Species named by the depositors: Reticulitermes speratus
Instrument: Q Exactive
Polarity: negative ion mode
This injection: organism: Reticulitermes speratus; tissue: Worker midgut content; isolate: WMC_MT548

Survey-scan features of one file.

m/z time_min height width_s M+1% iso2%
744.5531 36.93 6.8e5 11 48 11
794.5296 36.93 2.3e5 13 47 -
810.5029 36.93 1.8e5 13 52 -
828.5147 36.93 5.7e4 11 - -
878.4909 36.93 4.9e4 11 - -
836.5192 36.97 7.6e4 11 45 -
653.5819 36.97 6.6e4 11 52 -
652.5505 36.97 4.6e4 11 - -
752.5581 37.01 8.6e5 11 51 12
718.5376 37.01 1.2e5 13 46 -
820.5460 37.01 8.0e4 13 49 -
699.5795 37.11 1.9e5 17 48 -
714.5428 37.11 1.1e5 34 - -
820.6048 37.11 6.8e4 13 56 -
610.5401 37.15 2.1e5 20 41 10
796.5451 37.15 1.6e5 13 43 -
600.5113 37.15 5.1e4 17 34 -
728.5583 37.18 1.6e6 13 44 11
935.4804 37.22 5.9e4 11 53 -
744.5525 37.26 1.0e7 11 46 13
812.5412 37.26 8.2e5 13 49 12
828.5140 37.26 6.8e5 13 45 22
896.5017 37.26 2.1e5 17 34 18
874.5098 37.26 1.4e5 15 55 14
652.5504 37.26 1.1e5 13 52 -
842.5255 37.26 1.1e5 15 49 -
880.5280 37.26 9.6e4 15 50 -
844.4777 37.26 8.6e4 11 - -
807.5487 37.26 8.2e4 13 - -
912.4756 37.26 7.9e4 17 63 -
715.5462 37.26 6.5e4 32 - -
890.4840 37.26 6.5e4 15 70 -
802.5120 37.26 6.0e4 15 52 61
889.4829 37.26 5.8e4 13 - -
818.4844 37.26 4.9e4 17 - -
770.5689 37.36 2.1e5 10 42 -
846.6210 37.39 6.7e4 10 40 -
858.6212 37.39 5.4e4 8 60 -
319.8884 37.49 5.3e4 346 - -
310.9311 37.63 6.2e4 420 - -
654.5665 37.75 8.5e4 14 36 13
846.6220 37.75 5.7e4 12 - -
599.5277 37.75 5.1e4 10 46 43
826.5577 37.75 5.0e4 14 53 -
626.5466 37.75 4.7e4 12 50 -
758.5694 37.78 3.7e5 14 44 12
609.5564 37.78 2.2e5 12 39 9
770.5692 37.82 2.7e5 12 43 15
636.5561 37.92 9.6e4 10 - -
500.7835 37.96 9.0e4 10 - -
248.9601 37.96 6.4e4 498 - -
818.6262 38.02 5.7e4 19 58 -
654.5678 38.09 6.1e4 14 51 -
636.5560 38.19 3.2e5 13 43 8
758.5689 38.19 1.1e5 13 - -
626.5269 38.19 6.7e4 10 30 29
728.5584 38.26 2.2e6 12 46 -
796.5456 38.26 2.3e5 12 39 -
812.5195 38.26 2.0e5 12 53 22
880.5076 38.26 6.9e4 12 50 -
754.5743 38.33 6.2e4 12 54 -
467.4457 38.40 6.9e4 10 37 -
730.5742 38.50 3.6e5 12 48 11
798.5612 38.50 4.6e4 10 40 -
860.6367 38.62 5.8e4 17 51 -
683.5269 38.73 6.0e4 12 - -
754.5746 38.76 1.4e5 12 43 -
709.5423 38.92 1.0e5 11 55 -
478.8525 38.92 5.4e4 383 - -
242.9431 38.95 1.5e5 597 - -
638.5718 38.95 9.4e4 11 44 -
387.8745 38.95 6.5e4 664 35 -
756.5903 38.99 1.2e5 12 48 -
326.9043 38.99 7.2e4 509 - -
772.5850 39.06 2.3e5 12 46 11
394.8913 39.09 7.8e4 427 - -
332.9216 39.28 5.5e4 528 - -
348.8953 39.45 7.5e4 613 - -
637.5878 39.67 8.1e4 15 49 -
756.5901 39.95 4.7e4 11 46 -
264.9342 40.21 9.5e4 629 - -
410.8652 40.64 7.9e4 515 - -
808.6213 40.86 7.6e4 15 61 17
307.8557 41.46 6.2e4 7 - -
320.8859 41.46 4.6e4 9 - -
307.8558 41.75 7.4e4 9 - -
320.8859 41.75 4.7e4 9 - -
432.8560 41.94 4.8e4 582 - -
307.8556 42.05 5.3e4 9 - -
280.9081 42.51 8.6e4 704 - -
306.9371 42.70 9.6e4 803 - -
307.8556 42.82 8.1e4 8 - -
336.8581 42.82 5.3e4 12 23 -
320.8860 42.82 5.1e4 8 - -
307.8555 43.66 2.4e5 8 - -
320.8858 43.66 1.1e5 8 - -
258.9170 43.66 1.1e5 509 - -
342.8772 43.66 1.0e5 8 - -
335.8615 43.66 8.8e4 8 - -
426.8383 43.66 6.5e4 32 - -
498.7828 43.66 6.4e4 10 - -
472.8336 43.66 6.1e4 8 17 -
364.8688 43.89 5.3e4 688 - -
307.8556 43.95 1.3e5 8 - -
320.8857 43.95 9.1e4 8 - -
498.7832 43.95 5.9e4 9 - -
307.8556 44.24 1.4e5 7 - -
498.7830 44.24 6.8e4 7 - -
320.8857 44.24 6.6e4 9 - -
488.8074 44.24 5.3e4 9 - -
391.0309 45.38 6.3e4 832 - -
761.5960 46.58 1.4e5 9 64 26
336.8581 47.75 4.7e4 7 - -
336.8581 48.10 5.7e4 7 - -
336.8582 48.91 3.3e5 6 11 24
307.8556 48.91 2.7e5 6 7 -
482.7880 48.91 1.2e5 10 - -
350.9101 48.91 6.8e4 10 - -
335.8614 48.91 6.6e4 6 - -
488.8067 48.91 6.5e4 6 - -
453.7857 48.91 6.0e4 6 - -
340.8352 48.91 5.7e4 6 - -
349.8667 48.91 5.1e4 6 - -
386.8406 48.91 4.8e4 6 - -
336.8581 49.16 8.6e4 8 - -
336.8580 49.44 1.1e5 7 - -
335.8613 49.76 6.1e4 8 - -
336.8582 49.79 2.1e5 8 - -
338.8581 49.79 7.5e4 8 - -
482.7880 49.79 5.4e4 5 30 82
349.8665 49.79 4.7e4 8 - -
453.7854 49.79 4.6e4 10 25 61
336.8580 50.06 1.3e5 10 - -
336.8582 50.32 4.5e5 5 8 23
307.8555 50.32 3.7e5 7 - -
482.7878 50.32 1.7e5 5 - -
453.7855 50.32 9.0e4 9 - -
350.9102 50.32 9.0e4 5 - -
335.8613 50.32 8.9e4 9 - -
349.8666 50.32 7.9e4 9 - -
334.8630 50.32 7.7e4 5 - -
484.7881 50.32 7.3e4 9 - -
326.8293 50.32 7.1e4 9 - -
320.8858 50.32 5.7e4 9 - -
488.8064 50.32 5.5e4 7 - -
537.7470 50.32 4.5e4 7 - -
419.9841 50.35 1.3e5 593 - -
340.8351 50.35 5.8e4 5 - -
386.8407 50.35 5.2e4 5 - -
489.2821 50.39 5.2e4 135 - -
336.8581 50.65 2.0e5 8 - -
482.7880 50.65 6.8e4 8 - -
451.2908 51.00 7.1e4 568 30 -
482.7881 51.49 4.7e4 9 - -
336.8581 51.66 2.1e5 7 - -
453.7855 51.66 5.3e4 7 - -
336.8581 51.79 2.5e5 8 - -
482.7880 51.79 7.4e4 18 26 -
453.7858 51.79 7.0e4 8 - -
409.9552 52.21 5.6e4 496 - -
311.1683 52.84 1.1e5 664 - -
336.8582 53.10 2.0e5 7 - -
349.8666 53.10 5.8e4 12 - -
482.7884 53.10 5.0e4 11 24 82
453.7855 53.10 4.8e4 11 31 -
453.7855 53.40 5.4e4 16 - -
336.8581 53.50 1.6e5 14 - -
524.9785 53.50 5.3e4 936 - -
325.1837 53.96 8.2e4 643 - -
339.1991 54.37 5.9e4 694 - -
336.8581 54.69 2.0e5 7 - -
349.8667 54.69 7.2e4 7 - -
453.7855 54.69 5.9e4 7 - -
482.7879 54.69 5.6e4 8 - -
305.8603 54.69 5.0e4 16 - -
349.8665 54.99 7.4e4 10 - -
350.9102 54.99 5.3e4 14 - -
482.7879 54.99 4.6e4 10 - -
307.8554 55.02 3.3e5 298 6 -
336.8580 55.02 2.1e5 8 - -
338.8581 55.02 1.0e5 47 - -
335.8613 55.02 6.6e4 43 - -
494.7881 55.02 5.7e4 10 33 -
453.7852 55.02 5.4e4 10 - -
586.8533 55.02 5.3e4 47 - -
484.7881 55.02 5.1e4 17 - -
336.8580 55.33 1.2e5 10 - -
496.7875 55.33 9.5e4 335 - -
330.9993 55.63 6.1e4 607 - -
474.9818 55.70 1.0e5 1722 - -
348.8586 56.19 1.1e5 348 - -
498.7827 56.23 4.1e5 317 - -
463.0325 56.27 5.1e4 317 - -
234.1574 56.40 6.0e4 255 - -
385.0561 56.50 5.3e4 390 - -
231.9310 56.54 2.9e5 519 - -
440.9231 56.83 1.3e5 347 - -
656.7134 56.86 6.2e4 253 28 -
483.8316 56.94 7.6e4 218 - -
351.9412 56.94 5.7e4 174 - -
